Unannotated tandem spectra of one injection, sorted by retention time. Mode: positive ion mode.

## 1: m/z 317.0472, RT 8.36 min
168.0067;6
302.0431;100
303.0450;22

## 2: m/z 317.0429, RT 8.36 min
302.0422;100
303.0452;20

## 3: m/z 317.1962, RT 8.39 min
71.0483;4
109.1024;4
159.0812;16
161.1002;14
168.0181;6
173.0942;9
175.1075;12
185.0968;5
220.9806;6
302.0414;100
302.2279;5
303.0417;22
304.0284;5

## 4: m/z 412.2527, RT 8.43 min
71.0492;19
123.1144;8
125.0971;10
127.1103;100
128.1152;10
141.1293;11
143.1111;9
147.0759;7
159.0832;30
161.0975;42
161.1615;7
173.1011;18
175.1105;34
213.1315;11
271.2064;13
281.2061;8
299.2017;40
317.2089;19

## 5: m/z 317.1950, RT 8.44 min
71.0488;18
81.0693;10
97.0998;17
123.1158;20
127.1108;18
135.0814;10
159.0811;71
160.0875;9
161.0931;62
171.0832;9
173.0977;30
175.1103;100
176.1196;9
187.1115;8
189.1306;8
213.1253;11
215.1408;9
302.0428;26

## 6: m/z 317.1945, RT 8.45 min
71.0500;12
97.1004;18
121.0678;12
123.1195;14
127.1092;21
133.1039;14
135.0824;15
158.0703;12
159.0799;88
160.0861;19
161.0958;100
173.0987;31
175.1116;93
176.1160;12
213.1239;29
215.1377;24
216.1551;11
302.0380;25

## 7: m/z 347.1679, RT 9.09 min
69.0706;27
189.0518;25
207.0566;17
213.0588;13
219.0646;18
231.0986;16
233.0755;10
241.0817;17
255.1011;38
256.1025;16
259.0964;14
271.1331;28
273.1129;16
289.1435;16
309.1465;13
311.1645;100
312.1699;42
329.1745;46

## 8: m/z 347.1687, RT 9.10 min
69.0692;21
109.0986;13
189.0523;19
201.0578;10
203.0707;13
207.0673;12
219.0628;10
227.1059;13
243.0996;9
255.0977;33
256.1003;10
269.1159;12
271.1328;20
273.1160;21
289.1363;13
311.1642;100
312.1698;27
329.1715;32

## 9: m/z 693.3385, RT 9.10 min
109.1016;6
111.1174;9
207.0641;10
245.0851;5
273.1100;18
289.1428;26
290.1443;5
311.1630;18
329.1744;100
330.1823;23
331.1766;5
347.1849;17
348.1867;5

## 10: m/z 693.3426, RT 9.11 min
95.0859;4
111.1158;7
207.0645;9
273.1093;15
289.1447;30
290.1446;7
311.1612;15
312.1587;5
329.1752;100
330.1778;20
347.1873;14
348.1923;5

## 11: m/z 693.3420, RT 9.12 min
109.1007;6
111.1154;6
207.0680;9
273.1109;17
289.1430;20
311.1632;11
329.1733;100
330.1787;21
347.1860;12
348.1835;4

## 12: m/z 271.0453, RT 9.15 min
111.0433;100
141.0757;29
153.0246;37
154.0416;27
199.1147;31
213.0527;25
227.1137;29
229.0635;24
229.0916;28
255.1071;54

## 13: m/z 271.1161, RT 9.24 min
121.0271;16
145.0640;20
147.0792;30
153.0176;49
158.0730;16
167.0805;16
171.0829;30
183.0706;16
185.0914;51
187.0876;15
188.0348;17
189.0563;27
191.0709;25
199.0785;25
203.0652;16
211.0696;19
215.0693;100
253.1419;19

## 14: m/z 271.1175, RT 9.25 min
81.0740;29
119.0473;34
123.1281;27
145.0793;27
147.0782;27
153.0215;48
171.0798;39
173.0585;51
176.0282;27
185.0936;60
189.0551;69
190.0615;35
198.1033;75
215.0626;100
216.0749;44
229.0826;39
242.0979;28
253.1190;48

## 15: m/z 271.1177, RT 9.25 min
81.0691;30
95.0847;24
107.0471;23
145.0655;23
147.0759;53
153.0240;41
159.0792;39
171.0812;78
173.1022;37
185.0952;61
189.0575;29
197.0963;38
199.1105;25
203.0648;27
215.0691;100
227.1439;33
229.0905;29
242.0932;30

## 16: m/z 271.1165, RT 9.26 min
81.0727;46
145.0643;36
147.0800;33
153.0208;70
157.0640;41
158.0684;34
159.0755;43
171.0804;98
185.0916;52
189.0529;70
198.1056;34
199.1082;36
203.0713;46
211.0737;37
215.0698;100
216.0624;33
227.1402;36
256.1082;36

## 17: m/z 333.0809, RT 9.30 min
69.0712;6
145.0265;20
168.0080;30
169.0102;6
177.0534;30
178.0582;11
183.0298;100
184.0305;15
209.0833;5
291.0844;5
313.1875;6

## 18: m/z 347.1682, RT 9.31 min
69.0692;24
109.0987;35
189.0541;100
190.0565;18
201.0511;14
203.0688;28
207.0655;54
215.0725;13
227.1034;21
229.0863;16
229.1211;21
241.1226;21
255.1041;39
256.1062;15
273.1115;16
285.1812;19
311.1657;59
329.1721;47

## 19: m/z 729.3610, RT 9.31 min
109.1019;6
207.0634;24
221.0813;6
273.1132;20
274.1171;5
289.1404;7
311.1687;9
329.1746;100
330.1796;20
347.1865;38
348.1904;8

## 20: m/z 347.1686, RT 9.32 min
69.0689;24
95.0833;15
109.1012;38
189.0537;100
190.0571;20
201.0552;16
203.0682;18
207.0661;66
215.0700;13
229.0861;17
243.1038;14
255.1018;50
256.1078;15
273.1116;17
285.1887;18
311.1632;55
312.1668;14
329.1725;46

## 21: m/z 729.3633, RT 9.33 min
109.1015;4
207.0650;17
273.1125;12
289.1443;7
311.1620;7
329.1740;100
330.1772;18
347.1852;30
348.1904;7

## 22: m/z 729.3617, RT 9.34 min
109.1025;5
207.0649;18
273.1115;13
289.1411;7
311.1629;7
329.1746;100
330.1763;21
347.1850;33
348.1881;7

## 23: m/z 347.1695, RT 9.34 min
69.0686;24
81.0701;21
109.1008;46
189.0542;100
190.0604;16
201.0539;19
203.0717;18
207.0659;61
229.0865;23
229.1162;18
243.1009;14
255.1010;56
256.1044;17
267.1744;15
273.1101;16
285.1850;22
311.1645;57
329.1751;55

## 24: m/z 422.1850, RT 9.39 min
85.0243;8
95.0928;6
97.0295;5
109.0290;6
127.0441;16
169.0850;100
170.0898;10
171.0891;5
183.1011;18
187.0591;16
187.0910;7
205.0682;7

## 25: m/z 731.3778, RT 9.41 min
109.1006;5
207.0655;36
208.0711;4
219.0627;4
221.0806;5
273.1124;13
289.1434;7
311.1637;6
329.1737;100
330.1786;34
331.1918;27
332.1892;4
347.1854;35
348.1876;12
349.2003;12

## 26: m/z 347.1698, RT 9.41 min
69.0700;13
81.0702;12
109.1003;34
189.0546;100
190.0583;11
201.0544;20
203.0690;17
207.0645;77
215.0651;12
215.1050;11
219.0651;14
229.0863;15
229.1122;12
255.1031;38
273.1075;11
285.1810;14
311.1643;36
329.1734;28

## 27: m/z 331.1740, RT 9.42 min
69.0701;27
81.0693;24
95.0850;20
109.1011;29
187.0345;16
189.0546;100
201.0539;35
203.0696;70
207.0645;38
215.0667;25
221.0789;22
229.0861;46
255.1018;45
256.1064;21
257.1141;16
311.1641;56
312.1636;25
313.1751;36

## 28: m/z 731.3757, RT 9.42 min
109.0998;5
207.0652;48
208.0689;5
219.0645;5
221.0823;6
249.1152;4
273.1090;13
289.1431;7
311.1642;6
329.1738;100
330.1765;29
331.1897;45
332.1906;8
347.1843;34
348.1871;13
349.1988;22

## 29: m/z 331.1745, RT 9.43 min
69.0691;34
81.0703;39
109.1004;57
189.0565;100
190.0565;23
201.0544;51
203.0688;70
207.0646;65
215.0688;33
217.0823;21
221.0849;28
229.0870;71
243.1013;23
255.1010;46
256.1150;21
311.1634;52
312.1668;35
313.1790;55

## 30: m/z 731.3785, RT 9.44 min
109.1009;5
111.1165;4
207.0654;84
208.0688;9
219.0660;5
221.0810;10
249.1104;13
273.1138;13
289.1440;10
311.1630;6
329.1739;100
330.1760;28
331.1903;78
332.1909;15
347.1844;35
348.1880;10
349.1987;39
350.1994;6

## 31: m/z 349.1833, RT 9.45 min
69.0698;14
189.0542;100
190.0581;15
201.0534;21
203.0687;17
207.0651;86
208.0712;11
215.0691;9
219.0665;20
221.0816;11
229.0878;18
231.1040;14
247.0943;9
255.0977;11
257.1201;11
285.1821;9
311.1663;11
313.1754;14

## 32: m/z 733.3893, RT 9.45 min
207.0660;96
208.0692;11
219.0686;6
221.0811;7
237.0761;7
249.1170;6
275.1280;5
289.1460;6
329.1711;48
330.1749;19
331.1894;100
332.1927;22
347.1844;20
348.1898;7
349.2021;50
350.2023;16

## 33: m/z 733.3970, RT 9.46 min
207.0644;94
208.0678;16
219.0652;7
221.0816;11
237.0755;5
247.0942;4
249.1125;11
289.1375;5
313.1802;5
329.1736;44
330.1754;22
331.1895;100
332.1923;21
347.1840;15
348.1981;8
349.1968;48
350.2022;9
351.2137;4

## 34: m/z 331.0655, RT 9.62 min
69.0692;7
81.0695;4
109.1004;5
173.0576;5
189.0518;9
201.0535;7
203.0729;4
207.0670;7
229.0883;5
255.1012;6
257.1177;6
301.0427;4
311.1667;8
312.1618;5
313.1797;10
316.0570;100
317.0608;26

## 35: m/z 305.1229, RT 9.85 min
67.0534;8
163.0450;10
187.0407;22
189.0557;31
190.0569;13
201.0641;7
203.0647;12
207.0649;12
213.0560;15
215.0660;8
227.0625;17
231.0605;9
240.0719;7
241.1238;45
243.1017;22
269.1167;100
270.1162;23
287.1285;33

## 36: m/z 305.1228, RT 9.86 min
81.0706;8
163.0379;6
187.0384;25
189.0547;49
201.0587;10
207.0669;7
213.0560;16
213.1130;6
227.0733;16
231.0984;7
240.0737;11
241.1218;30
242.1279;9
243.1014;14
269.1190;100
270.1217;18
287.1237;24
288.1323;8

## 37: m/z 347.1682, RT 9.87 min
69.0717;15
109.1015;18
189.0519;44
201.0535;11
203.0690;14
207.0647;42
221.0791;9
229.0841;11
241.0832;11
243.1019;12
255.1038;23
269.1176;12
270.1138;9
271.1316;15
311.1652;100
312.1746;21
329.1736;57
330.1733;15

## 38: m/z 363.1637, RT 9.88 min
109.1000;17
187.0403;16
189.0555;72
201.0523;17
203.0694;19
205.0536;19
207.0626;57
219.0592;19
229.0842;25
231.0986;13
241.0901;15
243.1037;14
247.0938;14
255.1011;27
269.1156;100
270.1190;24
287.1245;30
345.1714;23

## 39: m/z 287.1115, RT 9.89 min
81.0699;8
163.0385;30
181.0826;8
187.0439;9
189.0513;29
201.0555;12
207.0649;11
211.0672;7
213.0543;17
215.0669;10
226.1422;8
227.0683;13
229.0906;17
241.1236;22
269.1172;84
270.1228;14
271.1319;100
272.1303;10

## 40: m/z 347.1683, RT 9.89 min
69.0685;19
109.0994;16
189.0554;52
190.0599;10
203.0712;15
207.0666;31
221.0799;13
229.0822;15
231.0954;10
241.0852;13
243.1010;10
255.1014;31
256.0986;11
271.1292;14
273.1121;13
311.1632;100
312.1649;23
329.1747;50

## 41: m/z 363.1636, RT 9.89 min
109.1046;13
187.0398;24
189.0539;79
190.0555;14
201.0532;16
203.0687;21
207.0670;50
229.0855;26
241.1154;16
243.1081;18
247.1013;13
255.1003;28
269.1158;100
270.1159;15
285.1481;14
287.1273;36
288.1307;15
345.1716;19

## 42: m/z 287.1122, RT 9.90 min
105.0684;7
157.0783;6
163.0395;29
181.0501;8
187.0392;14
189.0547;34
197.1387;7
201.0859;7
207.0583;14
213.0536;15
215.0712;12
227.0763;9
229.0878;12
241.1241;25
254.1050;7
269.1162;85
270.1131;17
271.1301;100

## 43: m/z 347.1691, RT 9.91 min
69.0707;13
109.1027;20
127.1101;11
189.0536;70
203.0677;25
207.0652;46
221.0829;11
231.1023;13
243.1035;13
255.1036;33
269.1168;14
271.1294;20
273.1111;13
283.1686;10
311.1632;100
312.1680;23
329.1738;82
330.1764;14

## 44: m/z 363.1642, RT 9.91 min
109.1024;21
189.0545;100
190.0580;15
201.0555;20
203.0693;33
205.0508;20
207.0668;72
221.0804;16
229.0878;18
235.0567;16
241.1238;15
243.0994;20
255.1022;37
269.1159;93
270.1181;27
287.1284;41
327.1555;27
345.1717;29

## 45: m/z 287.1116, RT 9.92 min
93.0679;6
95.0840;7
163.0365;24
173.0181;6
187.0369;12
189.0550;31
201.0497;7
207.0638;14
215.0699;6
227.0706;16
229.0863;8
240.0733;10
241.1183;28
254.0897;10
269.1166;100
270.1210;25
271.1327;87
272.1332;9

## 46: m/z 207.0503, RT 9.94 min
77.0399;8
79.0544;9
94.0723;10
103.0537;9
105.0719;31
115.0502;9
118.0469;5
133.0637;31
143.0473;12
146.0334;8
161.0578;42
189.0544;100
190.0588;9

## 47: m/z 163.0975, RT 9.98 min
77.0364;13
79.0530;11
89.0337;5
107.0491;100
108.0540;7

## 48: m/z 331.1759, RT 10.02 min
69.0692;14
109.1006;9
147.0785;4
165.0522;6
173.0632;6
189.0533;8
191.0713;6
202.0624;4
203.0653;6
213.0517;5
229.0865;5
255.1003;10
256.1042;6
311.1615;15
312.1753;9
315.0470;12
316.0575;100
317.0556;15

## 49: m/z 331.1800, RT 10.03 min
69.0674;8
83.0860;5
95.0862;6
109.1010;12
123.1151;5
165.0477;8
189.0545;10
191.0693;12
199.0730;6
215.0748;5
255.0974;9
256.1011;6
273.0396;6
311.1651;10
312.1645;9
315.0545;7
316.0587;100
317.0631;23

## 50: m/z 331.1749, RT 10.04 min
69.0702;9
109.1016;15
123.1179;6
147.0779;9
173.0590;10
189.0491;8
191.0683;9
203.0658;6
208.0728;6
215.0985;6
217.1176;7
255.1008;6
269.1169;7
311.1608;17
312.1659;8
313.1737;6
316.0554;100
317.0581;17

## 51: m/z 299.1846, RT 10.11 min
169.1295;5
196.0973;5
197.0936;13
225.1279;45
226.1354;9
238.1263;4
239.1436;100
240.1456;13
256.1480;4
281.1902;15
286.0548;8

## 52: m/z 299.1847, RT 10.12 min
67.0555;5
131.0760;5
184.0887;4
196.0917;5
197.0999;8
199.0639;4
199.1115;5
209.1316;5
225.1253;61
226.1343;16
239.1424;100
240.1430;23
241.1199;4
253.1713;4
255.1725;6
281.1884;25
282.2066;9

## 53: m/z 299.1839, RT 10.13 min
197.0972;11
225.1268;34
226.1353;8
239.1431;100
240.1504;10
255.1807;4
281.1889;10
282.1877;5

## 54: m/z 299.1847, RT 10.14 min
184.0849;6
197.0978;17
198.1051;4
225.1283;43
226.1322;8
239.1440;100
240.1464;18
281.1942;14

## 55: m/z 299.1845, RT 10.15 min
197.0952;14
225.1251;48
226.1344;5
239.1431;100
240.1410;18
241.1542;6
281.1861;15
282.1906;5

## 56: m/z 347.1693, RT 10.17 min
69.0723;11
81.0707;11
109.1003;28
127.1134;18
189.0552;80
201.0536;12
203.0679;17
207.0658;44
229.1180;11
231.1062;14
243.0998;17
255.1054;25
285.1783;18
311.1685;35
312.1717;16
329.1746;100
330.1756;20
331.1827;11

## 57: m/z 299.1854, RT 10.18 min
183.0818;6
197.0953;16
198.0961;5
225.1274;52
226.1264;15
239.1442;100
240.1484;22
281.1894;12

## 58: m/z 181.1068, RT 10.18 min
67.0519;14
69.0692;12
77.0386;11
79.0542;24
81.0681;14
91.0531;28
93.0694;62
95.0841;26
97.0649;8
105.0712;17
107.0852;100
119.0836;18
121.0636;21
121.1014;50
135.1160;51
139.0757;11
145.1006;14
163.1107;33

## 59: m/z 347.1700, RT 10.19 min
71.0503;13
109.1000;17
127.1115;17
187.0377;13
189.0549;77
190.0578;12
203.0680;18
207.0636;59
215.1097;11
229.1211;11
231.1011;11
243.1034;24
255.1042;13
283.1762;10
285.1878;19
311.1610;41
329.1720;100
330.1790;28

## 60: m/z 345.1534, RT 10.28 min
69.0320;28
97.0630;23
107.0842;18
109.1010;26
125.0960;33
187.0395;31
189.0533;100
201.0530;28
203.0669;28
207.0664;76
215.0685;18
243.0998;68
281.1521;29
283.1684;32
309.1491;32
311.1638;24
327.1599;72
329.1763;40

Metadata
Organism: Eremophila microtheca
Acquired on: micrOTOF-Q II
Study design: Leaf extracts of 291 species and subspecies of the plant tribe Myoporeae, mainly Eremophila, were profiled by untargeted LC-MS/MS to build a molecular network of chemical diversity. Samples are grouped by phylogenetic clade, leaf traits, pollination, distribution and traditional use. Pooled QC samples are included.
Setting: eremean
Phylogenetic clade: h14
Material: leaf extract
Project: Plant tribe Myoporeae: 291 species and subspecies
